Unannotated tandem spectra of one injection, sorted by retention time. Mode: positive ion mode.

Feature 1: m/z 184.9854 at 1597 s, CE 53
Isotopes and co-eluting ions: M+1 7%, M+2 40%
{"mz": [64.547, 65.784, 69.404, 70.088, 78.533, 81.390, 94.752, 134.357],
 "intensity": [86, 89, 89, 86, 90, 100, 96, 99]}

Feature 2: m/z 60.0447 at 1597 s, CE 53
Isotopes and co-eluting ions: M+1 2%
{"mz": [56.279],
 "intensity": [100]}

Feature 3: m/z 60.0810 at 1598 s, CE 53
{"mz": [60.045, 60.056, 60.081],
 "intensity": [15, 2, 100]}

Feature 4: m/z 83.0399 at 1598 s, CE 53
{"mz": [53.350, 60.267, 66.098, 70.881, 78.128, 81.275],
 "intensity": [100, 86, 69, 88, 82, 85]}

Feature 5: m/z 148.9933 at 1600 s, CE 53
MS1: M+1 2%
{"mz": [73.178, 78.345, 93.667, 107.967],
 "intensity": [72, 77, 98, 100]}

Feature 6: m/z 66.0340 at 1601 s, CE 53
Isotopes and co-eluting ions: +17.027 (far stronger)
{"mz": [66.034],
 "intensity": [100]}

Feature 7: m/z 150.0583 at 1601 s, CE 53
{"mz": [56.050, 61.011, 104.053, 133.032],
 "intensity": [74, 100, 79, 57]}

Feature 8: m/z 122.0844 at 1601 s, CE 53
{"mz": [60.903, 75.076, 80.948, 92.001, 95.060, 105.070, 122.084],
 "intensity": [12, 100, 26, 31, 12, 16, 29]}

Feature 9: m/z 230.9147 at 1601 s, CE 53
{"mz": [63.433, 63.528, 67.500, 82.925, 92.002, 112.321, 125.695, 165.891, 223.696],
 "intensity": [57, 60, 61, 74, 100, 70, 65, 81, 72]}

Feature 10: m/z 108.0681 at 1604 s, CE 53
{"mz": [54.945, 98.018],
 "intensity": [79, 100]}

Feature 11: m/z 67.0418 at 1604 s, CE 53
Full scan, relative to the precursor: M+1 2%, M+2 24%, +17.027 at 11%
{"mz": [66.034, 67.029],
 "intensity": [62, 100]}

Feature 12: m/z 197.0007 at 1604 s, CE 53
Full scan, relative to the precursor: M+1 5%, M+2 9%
{"mz": [72.937, 88.082, 95.032, 167.079, 183.999],
 "intensity": [79, 76, 80, 88, 100]}

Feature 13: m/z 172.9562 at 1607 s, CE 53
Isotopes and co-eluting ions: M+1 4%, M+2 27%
{"mz": [69.070, 86.096, 132.102],
 "intensity": [6, 100, 22]}

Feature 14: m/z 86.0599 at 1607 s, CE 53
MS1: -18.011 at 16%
{"mz": [58.065, 86.060],
 "intensity": [37, 100]}

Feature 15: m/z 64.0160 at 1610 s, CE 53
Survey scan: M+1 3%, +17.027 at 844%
{"mz": [64.018],
 "intensity": [100]}

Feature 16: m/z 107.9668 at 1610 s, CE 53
{"mz": [63.000, 66.021, 94.982, 104.903],
 "intensity": [92, 99, 97, 100]}

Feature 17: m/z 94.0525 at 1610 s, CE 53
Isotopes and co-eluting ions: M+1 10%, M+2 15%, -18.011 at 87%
{"mz": [52.019, 66.034, 68.926, 94.053],
 "intensity": [100, 81, 48, 77]}

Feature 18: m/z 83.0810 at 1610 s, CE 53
{"mz": [52.326, 54.380, 59.874],
 "intensity": [92, 95, 100]}

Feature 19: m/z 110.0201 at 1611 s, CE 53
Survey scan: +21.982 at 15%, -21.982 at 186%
{"mz": [51.671, 60.573, 69.045, 104.183],
 "intensity": [49, 48, 100, 68]}

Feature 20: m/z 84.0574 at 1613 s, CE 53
{"mz": [70.977, 77.918],
 "intensity": [89, 100]}

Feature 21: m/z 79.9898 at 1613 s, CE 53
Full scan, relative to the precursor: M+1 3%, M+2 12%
{"mz": [53.022, 62.525, 63.273, 63.879, 64.387],
 "intensity": [100, 51, 57, 52, 47]}

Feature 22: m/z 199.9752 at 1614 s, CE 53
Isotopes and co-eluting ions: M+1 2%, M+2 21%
{"mz": [58.816, 72.991, 74.181, 75.239, 110.307, 137.340, 140.325],
 "intensity": [97, 100, 94, 80, 97, 88, 94]}

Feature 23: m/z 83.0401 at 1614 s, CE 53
{"mz": [52.478, 55.756],
 "intensity": [100, 98]}

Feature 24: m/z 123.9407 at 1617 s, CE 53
{"mz": [77.091, 83.060, 92.003],
 "intensity": [100, 73, 95]}

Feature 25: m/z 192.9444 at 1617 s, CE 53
{"mz": [51.521, 53.005, 63.841, 78.074, 92.002],
 "intensity": [46, 44, 47, 43, 100]}

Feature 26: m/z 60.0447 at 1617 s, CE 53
{"mz": [58.740],
 "intensity": [100]}

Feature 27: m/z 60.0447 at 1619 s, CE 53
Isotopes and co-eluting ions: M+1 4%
{"mz": [60.045, 60.081],
 "intensity": [15, 100]}

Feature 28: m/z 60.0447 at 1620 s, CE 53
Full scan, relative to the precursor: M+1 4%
{"mz": [56.603, 56.974],
 "intensity": [100, 89]}

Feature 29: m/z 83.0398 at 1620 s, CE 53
{"mz": [58.602, 60.540, 60.699, 71.235, 73.779, 75.039],
 "intensity": [82, 75, 90, 100, 81, 82]}

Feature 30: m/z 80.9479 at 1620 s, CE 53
{"mz": [53.998, 54.034],
 "intensity": [34, 100]}

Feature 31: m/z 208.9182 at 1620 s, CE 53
{"mz": [51.817, 55.419, 73.619, 92.004, 122.524],
 "intensity": [42, 47, 55, 100, 53]}

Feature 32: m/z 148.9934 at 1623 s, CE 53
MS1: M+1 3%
{"mz": [50.867, 75.249],
 "intensity": [77, 100]}

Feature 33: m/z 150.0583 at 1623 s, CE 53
{"mz": [56.050, 61.011, 92.002, 95.934, 104.053],
 "intensity": [97, 100, 43, 32, 49]}

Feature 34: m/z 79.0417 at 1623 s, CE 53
{"mz": [50.049, 50.739, 52.019, 55.037, 56.779, 58.284, 58.354, 59.595, 63.998, 65.858, 79.042],
 "intensity": [4, 5, 100, 4, 4, 4, 4, 4, 7, 4, 9]}

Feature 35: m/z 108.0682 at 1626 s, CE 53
{"mz": [52.667, 55.177, 63.000, 106.221],
 "intensity": [76, 82, 99, 100]}

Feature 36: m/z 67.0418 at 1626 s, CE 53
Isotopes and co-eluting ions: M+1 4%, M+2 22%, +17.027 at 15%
{"mz": [54.287, 55.178],
 "intensity": [100, 69]}

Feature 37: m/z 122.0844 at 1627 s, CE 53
{"mz": [60.984, 75.076, 80.948, 105.070, 122.085],
 "intensity": [12, 100, 15, 15, 25]}

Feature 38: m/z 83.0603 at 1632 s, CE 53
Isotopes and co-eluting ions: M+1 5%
{"mz": [56.050],
 "intensity": [100]}

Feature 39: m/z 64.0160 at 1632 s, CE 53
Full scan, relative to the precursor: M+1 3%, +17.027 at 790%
{"mz": [57.136, 60.318, 64.019],
 "intensity": [35, 35, 100]}

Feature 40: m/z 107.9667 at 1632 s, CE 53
{"mz": [60.990, 67.042, 80.026],
 "intensity": [88, 95, 100]}

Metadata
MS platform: Thermo Q Exactive Orbitrap
Preparation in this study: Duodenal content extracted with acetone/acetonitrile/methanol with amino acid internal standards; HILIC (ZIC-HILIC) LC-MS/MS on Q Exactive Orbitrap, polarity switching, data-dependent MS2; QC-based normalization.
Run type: pooled QC
Sample: material: Duodenum; chromatography: HILIC; Merck SeQuant ZIC-HILIC (150 x 2.1 mm, 5 µm)
Project: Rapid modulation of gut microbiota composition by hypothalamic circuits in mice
